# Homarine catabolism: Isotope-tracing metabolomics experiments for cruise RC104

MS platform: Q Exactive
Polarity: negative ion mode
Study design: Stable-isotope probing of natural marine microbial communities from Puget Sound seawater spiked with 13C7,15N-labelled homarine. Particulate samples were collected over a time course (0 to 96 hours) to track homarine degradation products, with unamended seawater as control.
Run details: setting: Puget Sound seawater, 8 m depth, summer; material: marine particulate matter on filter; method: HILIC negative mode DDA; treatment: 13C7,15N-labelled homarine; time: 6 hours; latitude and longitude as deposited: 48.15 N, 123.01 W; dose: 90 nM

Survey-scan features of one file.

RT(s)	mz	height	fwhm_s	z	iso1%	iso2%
1452	100.9979	6.2e5	4	-	-	-
1452	153.0294	3.0e5	31	-	-	-
1452	218.0678	1.3e5	13	-	-	-
1453	61.0007	5.0e5	16	-	-	-
1453	707.7679	1.2e5	8	-	-	-
1453	463.3499	1.2e5	20	-	-	-
1454	65.9972	1.4e6	31	-	-	-
1454	560.3152	1.7e5	8	-	-	-
1455	96.9104	1.5e5	50	-	-	-
1455	126.0377	1.3e5	22	-	-	-
1456	123.0187	6.8e5	6	-	-	-
1456	311.8913	2.2e5	18	-	-	-
1456	106.0158	1.8e5	10	-	-	-
1457	364.8732	2.6e5	18	-	-	-
1457	99.0187	1.6e6	41	-	-	-
1457	168.0768	1.2e5	38	-	-	-
1458	112.0027	3.8e5	31	-	-	-
1458	176.0456	3.1e5	11	-	-	-
1458	232.0834	1.4e5	13	-	-	-
1458	207.0881	1.2e5	45	-	-	-
1458	165.0771	1.2e5	26	-	-	-
1459	65.9972	1.4e6	5	-	-	-
1459	61.0169	1.3e5	14	-	-	-
1459	148.0141	1.3e5	12	-	-	-
1459	144.0291	1.2e5	16	-	-	-
1459	434.8430	1.2e5	39	-	-	-
1459	89.0231	1.2e5	18	-	-	-
1460	171.0401	1.2e5	38	-	-	-
1461	410.3673	1.4e5	25	-	-	-
1462	139.0137	2.4e5	36	-	-	-
1462	504.8594	1.2e5	17	-	-	-
1463	442.8645	2.4e5	34	-	-	-
1464	802.7425	3.0e5	35	-	-	-
1464	273.9251	1.4e5	36	-	-	-
1464	201.0774	1.2e5	11	-	-	-
1466	250.9201	3.2e5	49	-	-	-
1466	151.0138	1.5e5	9	-	-	-
1466	134.0712	1.5e5	61	-	-	-
1466	149.0539	1.2e5	4	-	-	-
1467	632.8058	2.2e5	16	-	-	-
1467	61.0005	5.3e5	18	-	-	-
1467	168.9607	1.9e5	56	-	-	-
1467	142.0247	1.4e5	26	-	-	-
1467	169.0609	1.3e5	24	-	-	-
1468	250.9394	3.4e5	49	-	-	-
1468	270.9285	2.0e5	34	-	-	-
1468	395.3713	1.4e5	5	-	-	-
1468	686.7767	1.2e5	26	-	-	-
1469	61.0361	1.6e5	12	-	-	-
1469	450.8414	1.4e5	42	-	-	-
1469	138.0185	1.2e5	33	-	-	-
1470	495.8342	3.1e5	15	-	-	-
1470	749.7595	2.5e5	10	-	-	-
1470	454.3516	1.5e5	30	2	61	-
1471	312.9141	9.7e5	33	-	-	-
1471	229.9347	9.5e5	54	-	-	-
1471	336.9000	4.7e5	45	-	-	-
1471	633.2942	2.3e5	12	-	-	-
1471	96.0316	1.6e5	19	-	-	-
1471	449.8606	1.4e5	31	-	-	-
1471	146.0712	1.2e5	12	-	-	-
1472	579.8101	9.4e5	28	-	-	-
1472	696.7770	2.4e5	26	-	-	-
1472	420.8639	2.1e5	30	-	-	-
1472	61.0168	1.9e5	3	-	-	-
1473	65.9972	1.7e6	17	-	-	-
1473	75.0074	1.7e6	62	-	-	-
1473	537.8321	3.6e5	24	-	-	-
1473	844.7201	3.3e5	8	-	-	-
1473	80.0003	1.7e5	16	-	-	-
1473	789.4025	1.7e5	28	-	-	-
1473	780.7602	1.5e5	23	-	-	-
1473	130.0134	1.3e5	9	-	-	-
1473	455.8473	1.3e5	10	-	-	-
1473	198.0513	1.2e5	19	-	-	-
1474	738.7561	6.9e5	23	-	-	-
1474	441.8635	3.6e5	35	-	-	-
1474	176.0456	3.1e5	31	-	-	-
1474	139.0138	2.6e5	15	-	-	-
1474	269.9277	2.6e5	43	-	-	-
1474	162.0299	2.5e5	28	-	-	-
1474	315.4013	1.7e5	30	-	-	-
1474	758.7780	1.6e5	12	-	-	-
1474	599.8327	1.6e5	13	-	-	-
1474	99.0550	1.4e5	28	-	-	-
1474	141.0658	1.4e5	38	-	-	-
1474	196.0719	1.3e5	18	-	-	-
1474	381.8793	1.2e5	39	-	-	-
1475	824.7247	3.3e6	37	-	-	-
1475	718.7605	1.9e6	32	-	-	-
1475	559.8138	1.7e6	33	1	10	-
1475	401.3692	1.0e6	37	-	-	-
1475	296.9190	4.6e5	33	-	-	-
1475	791.7381	4.5e5	25	-	-	-
1475	526.8410	3.7e5	30	-	-	-
1475	683.4390	3.7e5	14	-	-	-
1475	515.8497	3.1e5	21	-	-	-
1475	560.3156	2.4e5	25	2	71	-
1475	674.7966	2.2e5	21	-	-	-
1475	420.8767	1.9e5	15	-	-	-
1475	716.7874	1.5e5	31	-	-	-
1475	866.7148	1.5e5	10	-	-	-
1475	106.0159	1.4e5	18	-	-	-
1475	641.8233	1.4e5	9	-	-	-
1475	66.0166	1.3e5	45	-	-	-
1475	676.1088	1.3e5	8	-	-	-
1476	277.9244	5.3e5	47	-	-	-
1476	271.9376	2.9e5	22	-	-	-
1476	85.9846	2.7e5	38	-	-	-
1476	102.9885	2.6e5	24	-	-	-
1476	694.8060	2.2e5	25	-	-	-
1476	397.8589	2.2e5	9	-	-	-
1476	833.7427	1.2e5	15	-	-	-
1477	375.3753	2.1e5	25	-	-	-
1477	515.8308	2.0e5	44	-	-	-
1477	685.7887	2.0e5	33	-	-	-
1477	227.9473	1.7e5	52	-	-	-
1477	399.8835	1.4e5	39	-	-	-
1477	230.9470	1.4e5	43	-	-	-
1477	126.0378	1.4e5	23	-	-	-
1477	121.0269	1.3e5	43	-	-	-
1477	168.0769	1.3e5	8	-	-	-
1477	112.9843	1.2e5	12	-	-	-
1478	771.7425	6.0e5	24	1	22	-
1478	526.8279	5.8e5	31	-	-	-
1478	283.9113	4.4e5	39	-	-	-
1478	613.2979	3.4e5	21	-	-	-
1478	758.7530	3.1e5	15	-	-	-
1478	754.0813	2.5e5	23	-	-	-
1478	508.8360	2.3e5	25	-	-	-
1478	732.0913	2.0e5	31	-	-	-
1478	683.8144	1.9e5	12	-	-	-
1478	652.8145	1.8e5	35	-	-	-
1478	772.2444	1.4e5	23	2	95	-
1479	294.9033	2.8e7	51	1	3	-
1479	334.8960	2.4e7	50	-	-	-
1479	144.9743	1.2e7	47	1	3	-
1479	347.8855	1.2e7	41	-	-	-
1479	367.8817	1.0e7	37	1	5	-
1479	184.9671	3.5e6	48	-	-	-
1479	484.8499	2.7e6	46	-	-	-
1479	546.8243	2.5e6	47	1	8	-
1479	401.8704	1.5e6	34	1	33	-
1479	665.7785	1.3e6	31	1	22	-
1479	206.9492	1.2e6	34	-	-	-
1479	368.3834	1.0e6	34	2	57	-
1479	590.8142	6.8e5	40	-	-	-
1479	652.7891	6.3e5	37	-	-	-
1479	654.7879	6.1e5	25	-	-	-
1479	601.8049	3.6e5	15	-	-	-
1479	621.8141	3.5e5	29	-	-	-
1479	663.8056	2.8e5	13	-	-	-
1479	610.8227	2.6e5	13	-	-	-
1479	877.7068	2.4e5	20	-	-	-
1479	161.9751	2.3e5	25	-	-	-
1479	760.7506	2.2e5	22	-	-	-
1479	310.9348	1.4e5	20	-	-	-
1479	168.9720	1.4e5	34	-	-	-
1479	109.9847	1.2e5	31	-	-	-
1479	684.1072	1.2e5	11	-	-	-
1480	612.7960	6.1e6	40	1	8	4
1480	356.9038	1.1e6	47	-	-	-
1480	685.7738	8.7e5	27	-	-	-
1480	230.9356	6.4e5	54	-	-	-
1480	462.8683	4.6e5	28	-	-	-
1480	243.9186	4.2e5	41	-	-	-
1480	336.8946	4.1e5	31	-	-	-
1480	825.7281	3.7e5	33	1	59	-
1480	579.8231	3.1e5	7	-	-	-
1480	81.9897	2.7e5	22	-	-	-
1480	211.9523	2.1e5	32	-	-	-
1480	128.9793	2.0e5	24	-	-	-
1480	129.9746	1.8e5	30	-	-	-
1480	417.8552	1.8e5	31	-	-	-
1480	363.8861	1.6e5	18	-	-	-
1480	739.2594	1.5e5	12	2	79	-
1480	115.0388	1.3e5	10	-	-	-
1480	139.9930	1.2e5	14	-	-	-
1480	489.8529	1.2e5	3	-	-	-
1480	390.3784	1.2e5	9	-	-	-
1481	506.8316	6.0e6	46	1	7	-
1481	272.9216	3.1e6	54	-	-	-
1481	440.8858	9.7e5	40	-	-	-
1481	256.9265	7.5e5	45	-	-	-
1481	165.9724	4.7e5	32	-	-	-
1481	362.8910	3.9e5	39	-	-	-
1481	162.0298	2.1e5	8	-	-	-
1481	480.8526	2.0e5	35	-	-	-
1481	719.2623	1.8e5	26	2	124	-
1481	348.8934	1.7e5	33	-	-	-
1481	311.9300	1.3e5	11	-	-	-
1481	376.9065	1.2e5	27	-	-	-
1482	378.8857	1.1e6	36	-	-	-
1482	431.8677	6.2e5	14	-	-	-
1482	295.4050	5.4e5	29	-	-	-
1482	61.0007	5.0e5	11	-	-	-
1482	205.9652	3.5e5	24	-	-	-
1482	468.8549	2.7e5	37	-	-	-
1482	707.7686	2.2e5	12	-	-	-
1482	769.7694	1.6e5	16	-	-	-
1482	767.4119	1.5e5	8	-	-	-
1482	400.8675	3.0e7	47	-	-	-
1482	440.8601	7.4e6	47	-	-	-
1482	314.8998	1.8e6	38	-	-	-
1482	140.9770	1.5e6	43	-	-	-
1482	348.3872	1.0e6	37	2	57	-
1482	453.8498	9.5e5	36	-	-	-
1482	632.7922	8.7e5	29	1	19	-
1482	557.8412	2.0e5	18	-	-	-
1482	580.3119	1.5e5	29	2	95	-
1482	305.9194	1.4e5	35	-	-	-
1482	702.7903	1.3e5	10	-	-	-
1482	160.9484	1.2e5	6	-	-	-
1483	335.8994	8.2e5	48	-	-	-
1483	568.8323	5.1e5	34	-	-	-
1483	343.8962	3.3e5	39	-	-	-
1483	349.8831	3.2e5	30	-	-	-
1483	495.8417	2.6e5	17	-	-	-
1483	183.9831	2.0e5	28	-	-	-
1483	325.9037	1.5e5	17	-	-	-
1483	322.3932	1.4e5	21	-	-	-
1483	719.0948	1.3e5	13	-	-	-
1484	389.8767	9.4e5	28	-	-	-
1484	150.0298	6.9e5	44	-	-	-
1484	61.1150	4.1e5	16	-	-	-
1484	643.7962	2.7e5	23	-	-	-
1484	205.9414	2.2e5	23	-	-	-
1484	546.8500	2.0e5	27	-	-	-
1484	228.9572	1.8e5	50	-	-	-
1485	111.9741	2.6e5	9	-	-	-
1485	666.2803	2.2e5	21	-	-	-
1485	485.8532	2.0e5	33	-	-	-
1485	395.3713	2.0e5	15	-	-	-
1485	813.7324	1.8e5	24	-	-	-
1485	686.2763	1.7e5	24	-	-	-
1485	655.2883	1.4e5	30	-	-	-
1485	402.8831	3.2e5	41	-	-	-
1485	473.8591	3.1e5	29	-	-	-
1486	359.8912	2.2e5	35	-	-	-
1487	61.0006	5.1e5	6	-	-	-
1487	125.9796	1.5e5	45	-	-	-
1489	61.0168	1.9e5	6	-	-	-
1491	123.0188	8.1e5	14	-	-	-
